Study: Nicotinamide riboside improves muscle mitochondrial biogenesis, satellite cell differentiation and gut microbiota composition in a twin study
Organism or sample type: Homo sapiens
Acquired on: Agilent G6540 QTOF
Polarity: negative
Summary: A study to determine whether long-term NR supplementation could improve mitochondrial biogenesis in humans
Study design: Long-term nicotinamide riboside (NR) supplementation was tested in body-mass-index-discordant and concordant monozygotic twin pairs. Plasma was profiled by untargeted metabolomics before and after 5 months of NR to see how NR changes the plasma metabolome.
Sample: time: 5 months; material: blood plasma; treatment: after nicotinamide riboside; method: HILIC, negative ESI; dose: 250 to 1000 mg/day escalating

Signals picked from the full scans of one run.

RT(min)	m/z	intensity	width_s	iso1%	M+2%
4.36	274.994	8.2e2	12	-	-
4.36	544.983	8.0e2	9	-	-
4.37	500.995	1.0e3	15	-	-
4.37	482.995	9.1e2	11	-	-
4.37	338.998	9.0e2	6	-	-
4.37	911.012	8.6e2	8	-	-
4.37	466.996	8.4e2	28	-	-
4.37	608.995	8.1e2	16	-	-
4.38	439.000	9.2e2	6	-	-
4.38	576.997	8.7e2	13	-	-
4.38	528.999	8.2e2	8	-	-
4.38	130.993	7.7e2	20	-	-
4.39	400.996	8.9e2	7	-	-
4.39	652.999	8.4e2	9	-	-
4.39	664.996	8.2e2	7	-	-
4.39	835.012	8.2e2	11	-	-
4.39	796.999	8.1e2	12	-	-
4.39	518.999	8.1e2	13	-	-
4.39	446.999	7.8e2	10	-	-
4.40	467.001	9.2e2	7	-	-
4.40	505.002	8.9e2	7	-	-
4.40	458.994	8.8e2	7	-	-
4.40	486.999	8.7e2	20	-	-
4.40	563.004	8.6e2	7	-	-
4.40	573.000	8.2e2	13	-	-
4.40	605.001	7.9e2	6	-	-
4.40	588.996	7.5e2	13	-	-
4.41	496.996	9.3e2	11	-	-
4.41	334.991	9.1e2	6	-	-
4.41	302.991	8.7e2	10	-	-
4.41	520.995	8.5e2	25	-	-
4.41	679.002	8.0e2	15	-	-
4.42	350.991	1.1e3	20	-	-
4.42	556.997	1.0e3	9	-	-
4.42	366.999	9.9e2	23	-	-
4.42	763.000	9.6e2	16	-	-
4.42	340.997	9.6e2	16	-	-
4.42	494.990	9.4e2	18	-	-
4.42	654.997	9.4e2	15	-	-
4.42	478.996	9.2e2	11	-	-
4.42	280.986	9.1e2	12	-	-
4.42	444.991	8.9e2	13	-	-
4.42	635.005	8.5e2	11	-	-
4.42	499.000	8.4e2	13	-	-
4.42	497.007	8.3e2	6	-	-
4.42	284.999	8.2e2	9	-	-
4.42	719.008	8.0e2	8	-	-
4.42	566.993	7.8e2	7	-	-
4.42	757.005	7.7e2	13	-	-
4.42	643.007	7.7e2	7	-	-
4.42	389.001	7.6e2	4	-	-
4.42	329.002	7.4e2	7	-	-
4.43	523.002	1.0e3	17	-	-
4.43	300.994	9.7e2	9	-	-
4.43	336.992	9.7e2	17	-	-
4.43	306.995	8.8e2	19	-	-
4.43	534.996	8.6e2	24	-	-
4.43	460.996	8.1e2	14	-	-
4.43	641.003	7.5e2	7	-	-
4.44	611.002	1.0e3	15	-	-
4.44	404.999	9.9e2	5	-	-
4.44	701.007	9.2e2	21	-	-
4.44	508.988	8.4e2	7	-	-
4.44	745.006	7.9e2	3	-	-
4.45	488.996	1.1e3	13	-	-
4.45	594.962	8.4e2	5	-	-
4.45	532.997	8.0e2	9	-	-
4.45	442.993	8.0e2	6	-	-
4.45	526.996	7.8e2	10	-	-
4.46	338.993	1.0e3	4	-	-
4.46	394.984	9.7e2	9	-	-
4.46	580.992	9.3e2	4	-	-
4.46	346.996	8.3e2	5	-	-
4.46	463.002	8.0e2	8	-	-
4.46	312.992	7.9e2	18	-	-
4.46	470.991	7.8e2	10	-	-
4.46	362.987	7.8e2	4	-	-
4.46	252.994	7.4e2	11	-	-
4.47	516.998	1.0e3	13	-	-
4.47	374.989	8.4e2	6	-	-
4.47	658.996	8.0e2	9	-	-
4.47	665.006	7.6e2	18	-	-
4.47	458.989	7.5e2	10	-	-
4.48	390.997	1.0e3	12	-	-
4.48	320.998	9.1e2	9	-	-
4.48	640.992	8.2e2	11	-	-
4.48	609.002	8.1e2	13	-	-
4.48	278.988	8.0e2	7	-	-
4.48	576.996	7.9e2	7	-	-
4.48	322.990	7.5e2	9	-	-
4.49	230.988	1.0e3	23	-	-
4.49	334.995	9.7e2	6	-	-
4.49	318.984	9.4e2	2	-	-
4.49	444.982	9.2e2	4	-	-
4.49	434.991	8.4e2	8	-	-
4.49	647.005	8.1e2	18	-	-
4.49	687.001	7.9e2	19	-	-
4.49	286.977	7.8e2	3	-	-
4.49	737.000	7.7e2	19	-	-
4.49	423.004	7.6e2	9	-	-
